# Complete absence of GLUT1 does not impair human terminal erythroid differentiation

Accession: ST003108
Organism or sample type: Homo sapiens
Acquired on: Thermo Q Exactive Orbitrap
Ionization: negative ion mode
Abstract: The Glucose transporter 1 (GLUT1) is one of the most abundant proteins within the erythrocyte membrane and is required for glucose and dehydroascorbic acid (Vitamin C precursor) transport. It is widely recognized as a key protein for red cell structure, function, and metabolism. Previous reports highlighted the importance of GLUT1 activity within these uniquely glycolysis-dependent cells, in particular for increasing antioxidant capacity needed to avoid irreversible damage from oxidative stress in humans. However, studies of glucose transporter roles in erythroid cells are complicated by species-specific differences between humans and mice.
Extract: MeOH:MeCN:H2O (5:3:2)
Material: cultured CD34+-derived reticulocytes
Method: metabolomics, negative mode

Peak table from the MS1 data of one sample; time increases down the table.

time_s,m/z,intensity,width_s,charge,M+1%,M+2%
262,448.0041,1.4e3,6,-,-,-
262,109.0279,1.3e3,5,-,-,-
262,100.9244,1.2e3,6,-,-,-
263,224.0318,2.0e3,24,-,-,-
263,127.0499,1.8e3,4,-,-,-
263,112.0025,1.6e3,18,-,-,-
263,136.8974,1.5e3,4,-,-,-
263,375.2935,1.4e3,4,-,-,-
263,300.9121,1.4e3,8,-,-,-
263,259.8528,1.4e3,15,-,-,-
263,330.8403,1.4e3,7,-,-,-
263,264.9160,1.3e3,7,-,-,-
264,192.9257,1.9e3,15,-,-,-
264,804.1054,1.8e3,5,-,-,-
265,140.9845,2.4e3,8,-,-,-
265,463.1130,1.5e3,3,-,-,-
265,80.9152,5.9e3,4,-,-,-
265,78.9173,5.6e3,16,-,-,-
265,216.0170,2.5e3,4,-,-,-
265,155.9458,1.4e3,10,-,-,-
265,197.9571,1.3e3,15,-,-,-
265,180.9883,1.3e3,5,-,-,-
266,163.0389,1.7e3,4,-,-,-
266,657.1576,1.4e3,8,-,-,-
266,198.8653,1.4e3,6,-,-,-
266,194.8824,1.3e3,6,-,-,-
266,114.0545,1.2e3,11,-,-,-
266,318.8476,1.2e3,6,-,-,-
266,144.9221,1.8e3,18,-,-,-
266,328.9840,1.4e3,8,-,-,-
266,144.1098,1.3e3,4,-,-,-
266,176.9481,1.3e3,5,-,-,-
266,158.9493,1.3e3,6,-,-,-
267,90.0082,4.7e3,3,-,-,-
267,91.0282,2.1e3,6,-,-,-
267,184.0474,1.6e3,6,-,-,-
267,107.0235,1.6e3,12,-,-,-
267,208.8480,1.6e3,13,-,-,-
267,122.0345,1.5e3,6,-,-,-
267,142.0190,1.3e3,9,-,-,-
267,803.1965,1.7e3,3,-,-,-
267,144.0734,1.6e3,8,-,-,-
267,727.1084,1.3e3,5,-,-,-
268,209.8491,2.2e3,25,-,-,-
268,110.0233,1.9e3,12,-,-,-
268,216.0541,1.8e3,20,-,-,-
268,184.9847,1.7e3,18,-,-,-
268,157.0494,1.4e3,13,-,-,-
268,231.0213,1.2e3,3,-,-,-
268,158.8919,9.9e3,4,-,-,-
268,220.9356,2.1e3,16,-,-,-
268,176.8578,1.5e3,20,-,-,-
268,194.8760,1.4e3,6,-,-,-
269,300.9122,1.6e3,3,-,-,-
269,152.0341,1.4e3,8,-,-,-
269,139.0020,1.4e3,6,-,-,-
269,186.0632,1.3e3,8,-,-,-
269,238.8906,1.3e3,5,-,-,-
269,116.9611,1.2e3,16,-,-,-
269,156.8936,2.4e4,17,-,-,-
269,162.9668,1.4e4,13,-,-,-
269,138.0183,1.3e4,47,-,-,-
269,118.9254,9.6e3,6,-,-,-
269,269.8608,4.5e3,34,-,-,-
269,274.8627,4.0e3,6,-,-,-
269,159.0651,3.8e3,4,-,-,-
269,201.9051,3.7e3,10,-,-,-
269,118.9312,3.1e3,9,-,-,-
269,87.0184,2.9e3,19,-,-,-
269,136.0502,2.2e3,15,-,-,-
269,110.0345,1.9e3,7,-,-,-
269,116.9583,1.8e3,12,-,-,-
269,141.0696,1.7e3,29,-,-,-
269,148.0504,1.7e3,6,-,-,-
269,280.9571,1.6e3,5,-,-,-
269,144.0653,1.5e3,12,-,-,-
269,83.0486,1.4e3,14,-,-,-
269,197.1173,1.3e3,2,-,-,-
270,240.0636,2.7e3,9,-,-,-
270,668.1421,2.0e3,6,-,-,-
270,238.8843,1.6e3,17,-,-,-
270,201.0247,1.3e3,5,-,-,-
271,160.9755,1.6e3,9,-,-,-
271,180.9721,1.5e3,5,-,-,-
271,297.2433,1.4e3,16,-,-,-
271,350.8699,1.4e3,11,-,-,-
271,130.0577,1.2e3,7,-,-,-
271,804.1075,1.3e3,5,-,-,-
272,236.8869,2.5e3,5,-,-,-
272,222.9760,1.9e3,9,-,-,-
272,284.2673,1.9e3,28,-,-,-
272,91.0285,1.7e3,7,-,-,-
272,115.0498,1.4e3,4,-,-,-
272,264.9258,1.2e3,4,-,-,-
272,143.0337,1.2e3,8,-,-,-
273,377.0038,2.2e3,7,-,-,-
273,207.8973,1.8e3,16,-,-,-
273,176.9481,1.6e3,4,-,-,-
273,151.0500,1.4e3,5,-,-,-
273,216.0170,1.4e3,4,-,-,-
273,155.0450,1.3e3,8,-,-,-
273,140.9768,1.4e3,12,-,-,-
273,125.0957,1.3e3,16,-,-,-
273,241.1805,1.3e3,14,-,-,-
273,139.0023,1.2e3,4,-,-,-
273,241.0622,1.2e3,6,-,-,-
274,91.0204,1.1e4,23,-,-,-
274,140.9846,3.1e3,13,-,-,-
274,747.1363,2.2e3,11,-,-,-
274,213.0551,1.9e3,38,-,-,-
274,182.8606,1.9e3,3,-,-,-
274,113.0593,1.6e3,9,-,-,-
274,523.0791,1.5e3,4,-,-,-
274,187.1330,1.5e3,6,-,-,-
274,131.0155,1.4e3,8,-,-,-
274,198.9308,1.3e3,5,-,-,-
274,156.8936,1.8e4,5,-,-,-
274,132.8988,1.2e4,47,-,-,-
274,163.0389,1.9e3,9,-,-,-
274,125.0230,1.7e3,20,-,-,-
274,231.0213,1.4e3,9,-,-,-
274,202.9517,1.3e3,12,-,-,-
274,375.2750,1.2e3,2,-,-,-
275,176.8579,1.4e3,16,-,-,-
275,144.0653,2.0e3,15,-,-,-
275,258.9207,2.0e3,13,-,-,-
275,685.1704,1.4e3,15,-,-,-
275,254.9258,1.4e3,4,-,-,-
276,125.0593,1.7e3,18,-,-,-
276,230.0454,1.4e3,12,-,-,-
276,103.0021,1.2e3,5,-,-,-
276,150.8883,9.0e3,20,-,-,-
276,180.8585,3.7e3,19,-,-,-
276,177.9849,2.3e3,15,-,-,-
276,312.8930,1.9e3,5,-,-,-
276,187.8878,1.6e3,9,-,-,-
276,83.0486,1.4e3,3,-,-,-
276,135.0492,1.4e3,4,-,-,-
276,201.1122,1.3e3,4,-,-,-
276,141.0544,1.2e3,7,-,-,-
277,99.0072,2.3e3,10,-,-,-
277,817.1571,1.8e3,7,-,-,-
277,159.0137,1.7e3,7,-,-,-
277,208.8480,1.5e3,7,-,-,-
277,368.8930,1.5e3,4,-,-,-
277,115.0498,1.5e3,12,-,-,-
277,362.8912,1.4e3,8,-,-,-
277,99.0436,1.4e3,9,-,-,-
277,262.8717,1.3e3,11,-,-,-
277,214.9388,1.3e3,5,-,-,-
277,253.8657,1.2e3,5,-,-,-
278,330.8400,1.5e3,6,-,-,-
278,88.0024,1.5e3,14,-,-,-
278,134.9717,1.1e4,16,-,-,-
278,158.8918,8.6e3,3,-,-,-
278,804.1061,2.3e3,16,1,72,-
278,115.0022,1.8e3,27,-,-,-
278,179.8591,1.6e3,8,-,-,-
278,268.9419,1.4e3,23,-,-,-
278,387.0969,1.4e3,46,-,-,-
278,803.1959,1.3e3,3,-,-,-
278,167.0702,1.3e3,5,-,-,-
278,110.0345,1.3e3,4,-,-,-
279,137.0230,4.7e3,32,-,-,-
279,91.0286,2.0e3,5,-,-,-
279,190.8874,1.7e3,20,-,-,-
279,180.8894,1.7e3,14,-,-,-
279,151.0500,1.6e3,4,-,-,-
279,684.1727,1.5e3,7,-,-,-
279,144.0734,1.5e3,12,-,-,-
279,445.0845,1.4e3,19,-,-,-
279,308.9157,1.3e3,3,-,-,-
279,108.0189,1.1e3,10,-,-,-
279,186.0631,1.6e3,5,-,-,-
279,186.9285,1.3e3,14,-,-,-
280,74.9891,2.0e3,13,-,-,-
280,138.9862,1.9e3,30,-,-,-
280,123.0549,1.8e3,25,-,-,-
280,87.0435,1.7e3,15,-,-,-
280,818.1581,1.4e3,3,-,-,-
280,354.9039,1.3e3,4,-,-,-
280,113.9247,1.1e3,9,-,-,-
280,312.8931,1.5e3,8,-,-,-
280,894.1567,1.4e3,8,-,-,-
281,118.9254,8.3e3,3,-,-,-
281,133.0128,1.4e3,7,-,-,-
281,201.0247,1.7e3,7,-,-,-
282,240.0636,2.1e3,5,-,-,-
282,312.8619,1.7e3,5,-,-,-
282,131.0156,1.6e3,12,-,-,-
282,256.9125,1.4e3,6,-,-,-
282,350.8698,1.1e3,6,-,-,-
282,99.0071,2.1e3,4,-,-,-
282,191.1067,1.7e3,13,-,-,-
282,248.8946,1.1e3,9,-,-,-
283,324.9139,1.6e3,10,-,-,-
283,817.1574,1.5e3,11,-,-,-
283,373.0449,1.2e3,5,-,-,-
283,522.0827,1.7e3,34,-,-,-
283,83.0486,1.2e3,7,-,-,-
284,140.9842,2.5e3,3,-,-,-
284,120.8953,2.2e3,6,-,-,-
284,91.0284,1.4e3,7,-,-,-
284,128.9791,1.2e3,4,-,-,-
284,162.9668,1.1e4,8,-,-,-
284,641.1263,2.0e3,11,-,-,-
284,155.0450,1.3e3,5,-,-,-
284,116.0702,1.3e3,14,-,-,-
284,230.0453,1.3e3,7,-,-,-
284,210.8479,1.2e3,4,-,-,-
285,288.9007,1.7e3,10,-,-,-
285,200.9537,1.6e3,8,-,-,-
285,187.1330,1.5e3,5,-,-,-
285,110.0344,1.3e3,4,-,-,-
285,259.8529,1.2e3,6,-,-,-
286,118.9254,8.5e3,4,-,-,-
286,186.9380,1.9e3,8,-,-,-
286,140.9843,2.2e3,5,-,-,-
286,200.8884,1.5e3,7,-,-,-
286,278.8280,1.5e3,8,-,-,-
287,99.0071,1.8e3,5,-,-,-
287,151.8885,1.1e3,8,-,-,-
287,236.8867,1.9e3,15,-,-,-
287,218.9629,1.4e3,9,-,-,-
287,114.0545,1.3e3,13,-,-,-
287,157.0494,1.2e3,5,-,-,-
288,684.1734,1.8e3,12,-,-,-
288,208.0971,1.3e3,4,-,-,-
288,527.9699,1.6e3,11,-,-,-
288,90.0082,1.5e3,11,-,-,-
288,192.9255,1.3e3,6,-,-,-
289,140.9845,2.5e3,4,-,-,-
289,150.0079,1.4e3,7,-,-,-
289,140.0340,1.4e3,6,-,-,-
289,242.8668,1.3e3,4,-,-,-
289,150.8882,1.1e4,4,-,-,-
289,206.8500,1.3e3,5,-,-,-
289,254.8646,1.2e3,6,-,-,-
290,118.9254,7.0e3,6,-,-,-
290,368.8935,1.5e3,7,-,-,-
290,340.7955,1.2e3,6,-,-,-
290,162.9668,1.2e4,9,-,-,-
290,250.1446,2.1e3,3,-,-,-
290,186.0632,1.6e3,8,-,-,-
290,158.9429,1.4e3,5,-,-,-
290,346.0556,1.3e3,8,-,-,-
290,153.0908,1.3e3,7,-,-,-
290,299.0439,1.2e3,7,-,-,-
291,158.8919,9.4e3,7,-,-,-
291,218.8948,1.9e3,13,-,-,-
291,99.0071,1.9e3,4,-,-,-
291,163.0389,1.8e3,12,-,-,-
291,241.1805,1.7e3,14,-,-,-
291,281.2483,1.6e3,21,-,-,-
291,178.9784,1.5e3,8,-,-,-
291,201.0761,1.3e3,5,-,-,-
291,116.9581,1.6e3,21,-,-,-
291,140.9768,1.5e3,11,-,-,-
291,144.9221,1.4e3,14,-,-,-
291,893.1551,1.2e3,4,-,-,-
291,110.0345,1.1e3,6,-,-,-
292,204.9030,1.6e3,21,-,-,-
292,99.0435,1.5e3,5,-,-,-
292,288.8873,1.4e3,9,-,-,-
292,240.8646,1.1e3,4,-,-,-
293,196.9034,2.5e3,5,-,-,-
293,228.2043,1.7e3,3,-,-,-
293,312.8930,1.4e3,7,-,-,-
293,158.8919,9.6e3,5,-,-,-
293,140.9846,2.6e3,4,-,-,-
293,99.0071,1.8e3,5,-,-,-
293,315.8935,1.6e3,3,-,-,-
293,194.8824,1.5e3,8,-,-,-
293,230.0452,1.3e3,8,-,-,-
294,118.9254,8.9e3,5,-,-,-
294,144.0653,1.4e3,4,-,-,-
294,91.0283,1.4e3,9,-,-,-
294,176.8942,1.2e3,6,-,-,-
294,582.1405,1.2e3,8,-,-,-
295,224.0318,1.3e3,6,-,-,-
295,330.9168,1.5e3,5,-,-,-
295,805.1067,1.5e3,4,-,-,-
295,97.0391,1.3e3,3,-,-,-
296,142.9480,1.4e3,5,-,-,-
297,162.9667,1.1e4,4,-,-,-
297,134.9717,1.0e4,7,-,-,-
297,125.0958,1.5e3,4,-,-,-
298,200.9493,1.3e3,4,-,-,-
298,238.8909,1.3e3,4,-,-,-
